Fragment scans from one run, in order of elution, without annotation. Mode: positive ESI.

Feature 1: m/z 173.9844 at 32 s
strong [> 40 %]: 118.9442, 133.9308, 149.9600, 155.9768, 173.9877. medium [10–40 %]: 103.9407, 116.9604, 116.9769, 135.9243, 152.9700, 154.9704, 154.9960, 160.0993, 162.0107, 164.0737, 164.1805.

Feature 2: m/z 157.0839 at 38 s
strong [> 40 %]: 157.0848. medium [10–40 %]: 127.0151, 139.0770, 150.9696. weak [≤ 10 %]: 98.9759, 99.0723, 124.9971, 134.9710, 147.0842.

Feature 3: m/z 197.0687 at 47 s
strong [> 40 %]: 197.0662. medium [10–40 %]: 140.0440, 156.0384, 173.9845. weak [≤ 10 %]: 105.9372, 111.9827, 116.9839, 125.0169, 130.0206, 137.0894, 138.0119, 150.9699, 155.9510, 155.9757, 168.9776, 178.1025.

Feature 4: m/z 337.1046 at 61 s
strong [> 40 %]: 337.1032. medium [10–40 %]: 335.1633. weak [≤ 10 %]: 177.0139, 210.1051, 220.0983, 225.0910, 251.0498, 251.0855, 273.9967, 301.0937, 301.2217, 312.8843, 318.1694, 318.2210, 320.1370.

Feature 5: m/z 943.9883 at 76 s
strong [> 40 %]: 943.9929. medium [10–40 %]: 811.6718. weak [≤ 10 %]: 181.0515, 317.9529, 519.4232, 556.2800, 592.7253, 648.7879, 687.6870, 694.7773, 758.7687, 802.8235, 879.7276, 915.5012.

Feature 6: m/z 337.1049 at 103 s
strong [> 40 %]: 337.1046. weak [≤ 10 %]: 107.0485, 158.0090, 169.0556, 186.1144, 239.0842, 261.0253, 277.1822, 292.9105, 301.0241, 312.8730, 314.2133, 334.9283, 335.1824, 335.2224.

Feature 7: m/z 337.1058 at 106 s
strong [> 40 %]: 337.1063. medium [10–40 %]: 136.9953, 236.9583, 237.1045, 335.2289. weak [≤ 10 %]: 80.9558, 96.0454, 132.8870, 204.8876, 219.0100, 225.1352, 290.1233, 312.9591.

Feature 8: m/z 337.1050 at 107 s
strong [> 40 %]: 337.1067. weak [≤ 10 %]: 155.0713, 202.0491, 218.0322, 228.0167, 252.1006, 284.8961, 319.2814, 331.2141, 335.2561.

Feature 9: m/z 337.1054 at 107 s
strong [> 40 %]: 337.1067. medium [10–40 %]: 335.1234. weak [≤ 10 %]: 99.9738, 108.0429, 136.9262, 195.0614, 213.9887, 224.9886, 234.0633, 264.9018, 275.1363, 281.0709, 282.2904, 285.0974, 293.1688, 299.1048, 316.0721, 319.0770, 335.1842.

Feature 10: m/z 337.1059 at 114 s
strong [> 40 %]: 337.1075. medium [10–40 %]: 87.0310, 141.0190, 209.1461, 334.0408, 335.1493. weak [≤ 10 %]: 125.0601, 132.0997, 140.9175, 195.0601, 227.0953, 235.0190, 242.0299, 278.9528, 291.0484, 301.1980, 314.9970, 317.1021, 319.1215, 333.8846.

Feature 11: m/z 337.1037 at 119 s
strong [> 40 %]: 337.1067. medium [10–40 %]: 224.0408. weak [≤ 10 %]: 172.8844, 173.1210, 191.0273, 209.0858, 215.0224, 221.0164, 251.0849, 318.0694.

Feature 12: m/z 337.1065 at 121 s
strong [> 40 %]: 337.1028. medium [10–40 %]: 203.9388, 308.9018. weak [≤ 10 %]: 90.9801, 197.0441, 217.0457, 242.9526, 243.8856, 275.0937, 297.0692, 309.9509, 313.2011.

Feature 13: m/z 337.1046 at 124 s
strong [> 40 %]: 337.1060. weak [≤ 10 %]: 195.1147, 203.0244, 205.1072, 234.1290, 259.0139, 259.0546, 279.1658, 282.8881, 294.9649, 304.9442, 308.8745, 317.0465, 321.1279, 335.1880.

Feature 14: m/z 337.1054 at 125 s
strong [> 40 %]: 337.1080. medium [10–40 %]: 153.0886. weak [≤ 10 %]: 169.0442, 206.9451, 209.2261, 238.1198, 307.1396, 317.0875, 326.1010, 335.2207.

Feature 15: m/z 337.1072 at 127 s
strong [> 40 %]: 337.1048. medium [10–40 %]: 121.1014. weak [≤ 10 %]: 129.0929, 144.0460, 149.0600, 151.0956, 176.1095, 234.9502, 275.1569, 277.0943, 298.0363, 300.9581, 301.0844, 319.0450, 324.6897, 333.6989, 335.1840.

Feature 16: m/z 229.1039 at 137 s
strong [> 40 %]: 229.1064. medium [10–40 %]: 124.9496. weak [≤ 10 %]: 166.9335, 192.1472, 199.9753.

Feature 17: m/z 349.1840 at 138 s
strong [> 40 %]: 349.1860. medium [10–40 %]: 129.1093, 141.0682, 204.1215, 331.1395. weak [≤ 10 %]: 180.0832, 203.1160, 254.0765, 255.1225, 266.0352, 285.0345, 306.2422, 329.0962, 333.1419, 347.1943.

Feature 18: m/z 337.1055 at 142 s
strong [> 40 %]: 337.1040. medium [10–40 %]: 111.0774, 137.0690, 161.0596, 179.0708, 188.1165, 191.0636, 212.0145, 234.0195, 255.1288, 272.0006, 282.0730, 285.0783, 322.1825. weak [≤ 10 %]: 123.0861, 189.9667, 214.0794, 220.0909, 240.8741, 269.0944, 272.1110, 287.0023, 317.0971, 321.1431, 321.3388, 323.2021, 335.1636, 335.2155.

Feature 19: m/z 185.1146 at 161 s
strong [> 40 %]: 185.1157. medium [10–40 %]: 163.1146. weak [≤ 10 %]: 74.9362, 79.0127, 84.0464, 84.9561, 116.0055, 134.9941, 143.9980, 148.9649, 162.0331, 174.0735, 179.0163, 181.0367, 183.1148.

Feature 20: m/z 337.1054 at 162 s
strong [> 40 %]: 337.1078. medium [10–40 %]: 164.0701, 182.0836. weak [≤ 10 %]: 100.0465, 136.0822, 151.0410, 161.0953, 172.0256, 197.1405, 229.0428, 230.0099, 230.0684, 233.0874, 235.0092, 245.1083, 251.9593, 254.0804, 260.1647, 271.0878, 272.0763, 282.1588, 284.1913, 289.1376, 303.1184, 305.2264, 307.0898, 307.1649, 308.9268, 310.1324, 313.2039, 320.1586, 335.1467, 335.1784.

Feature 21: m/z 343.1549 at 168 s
strong [> 40 %]: 343.1584. medium [10–40 %]: 115.0568, 137.0314, 137.0600, 139.0548, 140.0624, 145.0635, 147.0728, 151.0751, 155.0610, 157.0681, 159.0736, 162.0597, 167.0700, 177.0876, 181.0620, 184.0522, 189.0938, 211.0777, 219.0923, 281.1121, 285.1033, 285.1310, 300.9857, 311.1407. weak [≤ 10 %]: 138.0607, 175.0611, 192.0694, 224.0721, 251.1223, 255.1031, 262.0880, 267.1005, 289.1846, 297.0987, 316.1561.

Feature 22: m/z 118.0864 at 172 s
strong [> 40 %]: 118.0862. medium [10–40 %]: 75.0430. weak [≤ 10 %]: 75.0226.

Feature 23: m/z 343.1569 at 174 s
strong [> 40 %]: 191.1080, 219.1038, 325.1470. medium [10–40 %]: 151.0774, 192.1099, 271.0981, 326.1515, 343.1527. weak [≤ 10 %]: 114.0911, 116.0602, 131.0898, 137.0645, 147.0417, 151.0379, 154.0562, 159.0820, 161.0587, 175.0783, 177.0709, 177.0919, 202.1020, 204.0862, 205.0940, 220.1112, 227.0311, 233.0732, 249.0709, 252.1853, 258.0861, 265.1308, 267.0997, 270.0928, 298.0204, 299.1235, 331.1337, 341.1519.

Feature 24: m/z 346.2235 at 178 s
strong [> 40 %]: 230.1406, 346.2255. medium [10–40 %]: 102.0535, 116.0714, 158.1161, 174.0800, 231.1437, 286.2054. weak [≤ 10 %]: 80.9479, 84.0465, 85.0461, 132.0649, 141.0754, 144.0562, 147.0458, 148.0547, 164.0712, 172.1339, 175.0687, 176.1018, 178.0972, 191.0874, 197.0607, 197.0797, 200.0252, 208.0972, 229.7990, 230.0758, 241.1193, 245.1150, 261.0216, 275.1295, 287.2029, 323.0871, 331.1630, 344.2747.

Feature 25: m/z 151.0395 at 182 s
strong [> 40 %]: 151.0406. medium [10–40 %]: 109.0244. weak [≤ 10 %]: 95.0475, 108.0153.

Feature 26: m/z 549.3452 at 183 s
strong [> 40 %]: 299.1770, 300.1827, 549.3398. medium [10–40 %]: 212.1309, 225.1368, 285.1561, 300.0201, 301.1841, 301.2030, 547.3601. weak [≤ 10 %]: 103.0537, 135.1040, 136.0770, 151.0715, 157.0858, 166.0964, 168.0688, 169.0041, 173.0630, 180.0972, 196.1083, 197.1251, 198.1169, 211.1206, 226.1467, 240.1612, 241.1743, 255.1302, 271.1438, 283.1432, 312.1263, 339.0927, 386.1263, 424.2537, 425.2686, 547.2610.

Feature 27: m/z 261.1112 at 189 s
strong [> 40 %]: 261.1119. medium [10–40 %]: 135.0016. weak [≤ 10 %]: 86.0588, 98.9773, 99.0872, 107.0849, 109.1002, 113.0576, 116.9852, 140.0025, 153.0263, 158.0114, 167.0289, 195.0202, 200.0245, 218.0352, 218.9900, 224.2848, 234.0666, 238.0542.

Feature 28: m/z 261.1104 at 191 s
strong [> 40 %]: 261.1125. medium [10–40 %]: 98.9797, 151.0345, 179.0748, 183.0714, 209.0432, 248.0781. weak [≤ 10 %]: 109.0631, 153.0088, 165.1562, 167.0041, 167.0816, 181.7922, 197.0504, 216.0531, 225.0566, 241.1243.

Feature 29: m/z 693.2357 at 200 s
strong [> 40 %]: 151.0383, 693.2313. medium [10–40 %]: 146.0375, 169.0707, 307.0967, 313.1130, 339.1245, 341.1241, 351.1242. weak [≤ 10 %]: 137.0538, 151.0697, 152.0413, 162.0704, 189.0550, 191.0678, 197.0854, 202.0961, 219.0643, 232.0925, 233.0676, 238.0570, 239.0703, 253.0565, 260.0858, 265.0924, 295.0973, 305.1451, 310.1087, 323.1259, 325.1485, 328.0888, 329.1331, 331.1189, 353.1279, 367.0806, 622.2632.

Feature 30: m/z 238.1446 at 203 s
strong [> 40 %]: 178.1248, 238.1467. medium [10–40 %]: 136.1139, 179.1284. weak [≤ 10 %]: 82.9421, 109.1040, 117.0650, 119.0877, 137.1160, 148.0747, 151.9049, 162.0941, 171.9892, 180.1290, 203.0035.
